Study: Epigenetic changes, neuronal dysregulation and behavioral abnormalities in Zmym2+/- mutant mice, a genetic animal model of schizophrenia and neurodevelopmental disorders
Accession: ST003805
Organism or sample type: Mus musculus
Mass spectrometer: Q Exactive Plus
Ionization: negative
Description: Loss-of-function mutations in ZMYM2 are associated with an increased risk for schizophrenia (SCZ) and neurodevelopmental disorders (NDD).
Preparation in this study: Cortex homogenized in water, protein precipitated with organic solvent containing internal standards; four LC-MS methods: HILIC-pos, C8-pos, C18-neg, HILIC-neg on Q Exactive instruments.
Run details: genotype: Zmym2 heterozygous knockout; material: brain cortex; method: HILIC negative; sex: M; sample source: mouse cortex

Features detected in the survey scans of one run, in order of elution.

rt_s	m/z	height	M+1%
925	77.970	3.4e5	-
926	254.961	1.6e5	-
926	123.012	6.4e5	-
926	122.976	5.9e5	-
926	77.970	3.7e5	-
926	123.992	2.5e5	-
927	73.030	2.6e5	-
928	124.999	2.3e5	-
928	136.937	1.8e5	-
928	123.056	1.7e5	-
928	77.970	3.6e5	-
928	177.040	3.6e5	-
928	97.988	1.2e5	-
929	123.992	2.7e5	-
929	122.976	6.1e5	-
929	73.030	2.5e5	-
930	124.999	2.3e5	-
930	155.947	1.1e6	-
930	123.992	2.7e5	-
930	97.988	1.2e5	-
930	136.937	1.6e5	-
931	123.012	7.2e5	-
931	123.057	1.7e5	-
931	122.976	5.0e5	-
931	77.970	3.6e5	-
931	73.030	2.5e5	-
932	136.937	1.7e5	-
932	110.993	1.4e5	-
933	123.056	1.7e5	-
934	122.976	4.8e5	-
934	77.970	4.0e5	-
934	100.934	1.4e5	-
934	95.980	1.3e5	-
935	122.976	4.5e5	-
935	136.937	1.6e5	-
935	77.970	3.7e5	-
935	124.999	2.5e5	-
936	73.030	2.5e5	-
936	123.992	2.6e5	-
936	123.056	1.7e5	-
936	118.041	1.2e5	-
937	155.002	1.3e5	-
937	73.030	2.8e5	-
938	123.056	2.0e5	-
939	123.056	1.9e5	-
939	124.999	2.6e5	-
939	77.970	3.8e5	-
940	123.992	2.9e5	-
941	122.976	4.5e5	-
941	169.963	3.4e5	-
941	123.056	2.0e5	-
941	95.980	1.4e5	-
941	91.985	1.4e5	-
941	124.999	2.8e5	-
942	155.947	1.0e6	-
942	110.993	1.6e5	-
942	77.970	4.1e5	-
943	89.024	3.6e5	-
943	123.057	2.3e5	-
943	122.976	4.6e5	-
943	124.999	2.7e5	-
944	123.992	2.4e5	-
944	97.988	1.2e5	-
945	77.970	4.0e5	-
945	124.999	2.8e5	-
946	123.992	2.5e5	-
946	123.057	2.4e5	-
947	91.985	1.3e5	-
948	176.047	6.3e5	-
948	176.043	4.8e5	-
948	136.937	1.6e5	-
948	155.947	9.6e5	-
948	109.996	2.9e5	-
948	91.985	1.3e5	-
948	188.971	3.4e5	-
949	209.067	1.2e5	12
950	124.999	2.9e5	-
950	136.937	1.5e5	9
950	155.947	9.8e5	-
950	118.993	2.5e5	-
950	110.993	1.7e5	-
950	169.963	3.4e5	-
950	73.030	2.6e5	-
951	77.970	3.9e5	-
951	89.024	3.3e5	-
951	122.976	3.6e5	-
951	136.937	1.5e5	-
951	314.874	1.3e5	-
952	187.973	5.2e5	-
952	123.992	2.7e5	-
952	123.057	2.5e5	-
952	170.960	2.4e5	-
952	155.010	1.5e5	11
953	123.012	1.2e6	-
953	77.970	4.3e5	-
953	122.976	3.4e5	-
953	124.999	2.8e5	-
953	91.985	1.5e5	-
953	97.988	1.3e5	-
953	194.940	1.5e5	-
